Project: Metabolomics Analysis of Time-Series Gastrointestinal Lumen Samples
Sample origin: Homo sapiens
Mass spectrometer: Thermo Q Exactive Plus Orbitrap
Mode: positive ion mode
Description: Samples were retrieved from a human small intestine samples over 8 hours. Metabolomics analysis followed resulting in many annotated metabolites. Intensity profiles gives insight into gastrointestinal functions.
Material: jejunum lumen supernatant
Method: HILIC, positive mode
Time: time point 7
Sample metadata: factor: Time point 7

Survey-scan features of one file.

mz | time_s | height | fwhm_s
554.3467 | 390 | 2.0e5 | 2
102.1280 | 391 | 9.1e5 | 4
118.0865 | 391 | 1.5e6 | 7
60.0447 | 391 | 6.0e5 | 4
77.0387 | 391 | 1.6e6 | 6
342.1069 | 391 | 1.9e5 | 3
146.1180 | 392 | 3.1e5 | 3
320.1250 | 392 | 5.3e5 | 3
365.1831 | 392 | 2.2e5 | 3
102.1280 | 393 | 8.1e5 | 5
480.1489 | 393 | 4.9e5 | 2
475.1936 | 393 | 4.8e5 | 2
464.1928 | 393 | 4.4e5 | 2
496.1231 | 393 | 2.0e5 | 2
526.3155 | 393 | 1.6e6 | 2
212.0926 | 393 | 8.0e5 | 3
88.1123 | 393 | 6.1e5 | 3
570.3418 | 393 | 3.7e5 | 3
337.1430 | 393 | 2.4e5 | 3
139.1234 | 393 | 9.3e5 | 5
336.1386 | 393 | 5.1e5 | 2
80.0497 | 393 | 2.5e5 | 5
548.2974 | 393 | 1.9e5 | 2
214.0361 | 394 | 3.8e5 | 5
261.0911 | 394 | 3.4e5 | 3
343.2642 | 395 | 2.1e5 | 3
72.0810 | 395 | 3.5e5 | 7
400.0918 | 395 | 3.2e5 | 3
304.1666 | 396 | 1.1e6 | 3
88.1123 | 396 | 6.4e5 | 3
139.1233 | 396 | 1.1e6 | 3
522.2839 | 396 | 3.9e5 | 2
317.0853 | 396 | 2.4e5 | 4
60.0447 | 396 | 6.2e5 | 7
118.0655 | 397 | 2.4e6 | 2
584.3448 | 397 | 6.0e5 | 3
498.2843 | 397 | 2.5e5 | 2
589.3000 | 397 | 2.0e5 | 2
198.1774 | 397 | 1.9e5 | 8
258.1094 | 397 | 6.5e5 | 3
126.0665 | 397 | 3.2e5 | 2
164.1286 | 397 | 3.0e5 | 3
298.1154 | 397 | 2.4e5 | 3
337.2747 | 397 | 2.1e5 | 2
83.0606 | 398 | 1.3e6 | 5
102.1280 | 398 | 8.4e5 | 3
214.0332 | 398 | 5.9e5 | 19
630.4228 | 398 | 3.5e5 | 3
476.1930 | 398 | 2.0e5 | 2
544.3068 | 398 | 1.9e5 | 2
601.3364 | 398 | 6.0e5 | 2
583.3257 | 398 | 5.7e5 | 2
576.3405 | 398 | 2.9e5 | 3
623.3183 | 398 | 2.2e5 | 2
167.0741 | 399 | 5.8e5 | 3
77.0387 | 399 | 1.7e6 | 10
88.1123 | 399 | 5.8e5 | 5
152.0571 | 399 | 4.2e5 | 3
145.1339 | 399 | 3.1e5 | 3
268.1047 | 399 | 2.4e5 | 3
252.0346 | 400 | 6.0e5 | 3
599.3208 | 400 | 4.6e5 | 2
581.3097 | 400 | 3.5e5 | 2
274.0167 | 400 | 3.0e5 | 3
336.1384 | 400 | 1.9e5 | 3
621.3024 | 400 | 1.9e5 | 2
214.1496 | 401 | 6.1e5 | 6
214.0360 | 401 | 4.0e5 | 1
532.3147 | 401 | 1.9e5 | 4
597.3052 | 401 | 1.1e6 | 2
328.2240 | 401 | 9.4e5 | 16
579.2943 | 401 | 8.0e5 | 2
522.2458 | 401 | 2.3e5 | 2
508.2302 | 401 | 1.9e5 | 2
248.1611 | 402 | 2.0e5 | 4
139.1233 | 402 | 1.2e6 | 6
595.2873 | 402 | 8.4e5 | 2
150.1129 | 402 | 7.4e5 | 3
618.3632 | 402 | 4.3e5 | 2
336.1928 | 402 | 3.3e5 | 3
313.2745 | 402 | 3.2e5 | 2
443.2876 | 402 | 3.0e5 | 4
542.2912 | 402 | 2.9e5 | 2
316.2240 | 403 | 7.1e5 | 3
444.2086 | 403 | 2.5e5 | 3
146.1180 | 403 | 5.3e5 | 3
115.1233 | 403 | 5.0e5 | 14
75.1000 | 403 | 4.9e5 | 14
72.0810 | 403 | 3.7e5 | 7
449.1643 | 403 | 3.3e5 | 3
144.9826 | 404 | 1.0e6 | 7
406.1143 | 404 | 3.8e5 | 2
142.0040 | 404 | 2.1e5 | 2
438.2610 | 405 | 2.1e6 | 3
139.1234 | 405 | 1.4e6 | 3
230.1870 | 405 | 1.1e6 | 3
102.1280 | 405 | 1.0e6 | 8
88.1123 | 405 | 6.0e5 | 3
214.0364 | 405 | 2.8e5 | 3
214.1460 | 405 | 5.8e5 | 6
114.0917 | 405 | 4.2e5 | 32
254.1619 | 405 | 1.2e6 | 2
95.0494 | 406 | 4.2e5 | 2
302.2082 | 406 | 3.7e5 | 3
214.0711 | 406 | 2.5e5 | 26
499.1282 | 406 | 2.4e5 | 3
277.0327 | 406 | 2.3e5 | 4
331.0647 | 406 | 2.1e5 | 8
284.1348 | 406 | 2.0e5 | 4
261.0590 | 406 | 1.5e6 | 5
496.3281 | 406 | 3.7e5 | 3
256.1038 | 406 | 2.4e5 | 4
195.1580 | 406 | 2.0e5 | 89
265.1555 | 407 | 1.7e6 | 3
369.1166 | 407 | 5.2e5 | 3
510.3301 | 407 | 4.8e5 | 3
450.1772 | 407 | 5.5e5 | 3
160.1813 | 407 | 1.9e5 | 7
289.2244 | 408 | 3.4e5 | 4
275.2087 | 408 | 2.9e5 | 4
146.1656 | 408 | 2.9e5 | 7
253.1530 | 408 | 6.5e5 | 3
263.1434 | 408 | 2.6e5 | 3
72.0810 | 409 | 5.6e5 | 11
102.1280 | 409 | 1.1e6 | 4
329.1505 | 409 | 2.6e5 | 3
259.1483 | 409 | 7.6e5 | 29
95.0494 | 409 | 4.4e5 | 6
504.2090 | 409 | 2.3e5 | 3
117.1389 | 409 | 2.2e5 | 8
368.1617 | 410 | 2.5e5 | 3
370.0813 | 410 | 2.2e5 | 3
380.2190 | 411 | 7.6e5 | 2
115.1233 | 411 | 7.0e5 | 9
511.3759 | 411 | 4.3e5 | 2
116.1073 | 411 | 4.1e5 | 9
80.9481 | 411 | 2.4e5 | 3
383.4006 | 411 | 2.2e5 | 3
532.2407 | 411 | 2.1e5 | 2
528.3179 | 411 | 2.0e5 | 2
118.0865 | 411 | 2.4e6 | 23
284.1349 | 411 | 2.4e6 | 2
354.1403 | 411 | 8.1e5 | 2
513.3007 | 411 | 6.8e5 | 2
399.1773 | 411 | 2.5e5 | 2
279.0720 | 411 | 2.3e5 | 2
256.1035 | 412 | 1.6e6 | 3
326.1091 | 412 | 6.2e5 | 7
302.2083 | 412 | 4.9e5 | 2
239.0770 | 412 | 3.9e5 | 3
129.1026 | 412 | 2.8e5 | 2
273.0612 | 412 | 2.6e5 | 6
261.1452 | 412 | 2.0e5 | 3
114.0917 | 412 | 4.2e5 | 4
295.1662 | 413 | 1.1e6 | 3
60.0447 | 413 | 4.4e5 | 3
214.1022 | 413 | 8.9e5 | 6
77.0388 | 414 | 1.5e6 | 41
713.0686 | 414 | 3.7e5 | 5
711.0716 | 414 | 3.2e5 | 5
122.0967 | 414 | 4.6e5 | 1
240.0722 | 414 | 3.1e5 | 4
145.1088 | 415 | 1.5e6 | 4
60.0447 | 415 | 4.9e5 | 41
214.0305 | 415 | 4.5e5 | 3
72.0809 | 415 | 4.2e5 | 2
84.9114 | 416 | 4.9e5 | 4
511.2848 | 416 | 2.2e5 | 3
450.1769 | 416 | 1.8e6 | 2
284.1348 | 416 | 8.7e5 | 2
400.0919 | 416 | 8.2e5 | 2
354.1402 | 416 | 7.8e5 | 2
359.2298 | 416 | 6.4e5 | 2
354.1195 | 416 | 6.1e5 | 2
158.1180 | 416 | 5.9e5 | 3
162.0553 | 416 | 3.5e5 | 2
142.0866 | 416 | 3.1e5 | 3
405.0473 | 416 | 2.4e5 | 2
383.4004 | 416 | 2.0e5 | 2
86.9089 | 416 | 1.9e5 | 5
160.0972 | 417 | 1.9e6 | 1
399.1773 | 417 | 6.4e5 | 2
100.1123 | 417 | 3.8e5 | 19
511.3757 | 417 | 2.6e5 | 2
80.9480 | 417 | 2.2e5 | 3
115.1233 | 417 | 1.0e6 | 7
431.3853 | 417 | 2.4e5 | 7
98.0967 | 417 | 2.2e5 | 14
249.0618 | 418 | 3.0e5 | 3
102.1280 | 418 | 1.2e6 | 12
227.0797 | 418 | 9.8e5 | 2
83.0606 | 418 | 6.7e5 | 28
214.0335 | 418 | 5.7e5 | 9
243.0536 | 418 | 3.7e5 | 2
417.2383 | 419 | 7.2e5 | 2
409.1880 | 419 | 6.1e5 | 2
235.1299 | 419 | 4.9e5 | 2
146.0604 | 419 | 2.6e5 | 3
75.1000 | 419 | 1.1e6 | 7
196.1219 | 419 | 9.3e5 | 2
